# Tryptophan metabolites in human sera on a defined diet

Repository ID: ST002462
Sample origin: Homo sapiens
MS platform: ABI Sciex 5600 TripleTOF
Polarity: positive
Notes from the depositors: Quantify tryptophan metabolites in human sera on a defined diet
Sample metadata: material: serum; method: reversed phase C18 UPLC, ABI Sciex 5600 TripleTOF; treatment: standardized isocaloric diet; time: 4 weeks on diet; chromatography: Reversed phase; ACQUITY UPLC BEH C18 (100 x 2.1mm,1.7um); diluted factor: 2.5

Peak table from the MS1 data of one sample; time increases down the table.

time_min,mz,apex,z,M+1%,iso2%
7.67,169.104,4.0e3,-,-,-
7.67,123.092,1.6e3,1,14,-
7.71,169.067,1.3e3,-,-,-
7.82,299.183,5.3e3,-,-,-
7.82,259.185,3.6e3,-,-,-
7.82,332.284,3.3e3,-,-,-
7.90,139.125,2.0e3,-,-,-
8.01,333.186,2.4e3,-,-,-
8.01,299.183,2.0e3,-,-,-
8.17,198.170,1.5e3,-,-,-
8.24,192.120,1.8e3,-,-,-
8.24,267.153,1.2e3,-,-,-
8.24,227.154,1.1e3,1,18,-
8.28,287.220,1.8e3,-,-,-
8.28,269.206,1.4e3,-,-,-
8.28,327.218,1.3e3,-,-,-
8.32,299.176,2.8e3,1,28,10
8.32,112.966,2.1e3,-,-,-
8.32,302.271,1.1e3,-,-,-
8.36,139.125,8.3e3,-,-,-
8.36,157.138,2.0e3,-,-,-
8.36,197.138,1.7e3,-,-,-
8.36,121.112,1.5e3,-,-,-
8.43,333.186,3.4e3,-,-,-
8.55,341.135,1.4e3,1,28,-
8.59,327.218,1.2e3,-,-,-
8.63,130.077,1.7e3,-,-,-
8.66,229.169,1.7e5,1,21,3
8.66,269.168,1.0e5,1,18,3
8.66,247.183,1.6e4,1,14,5
8.66,171.120,1.2e4,-,-,-
8.66,300.102,1.0e4,1,20,-
8.66,125.108,4.4e3,-,-,-
8.66,211.156,2.6e3,1,14,-
8.66,273.202,2.2e3,1,15,-
8.66,292.248,2.0e3,-,-,-
8.66,313.200,1.9e3,-,-,-
8.66,228.450,1.9e3,-,-,-
8.66,97.109,1.4e3,-,-,-
8.82,229.170,1.0e5,1,21,-
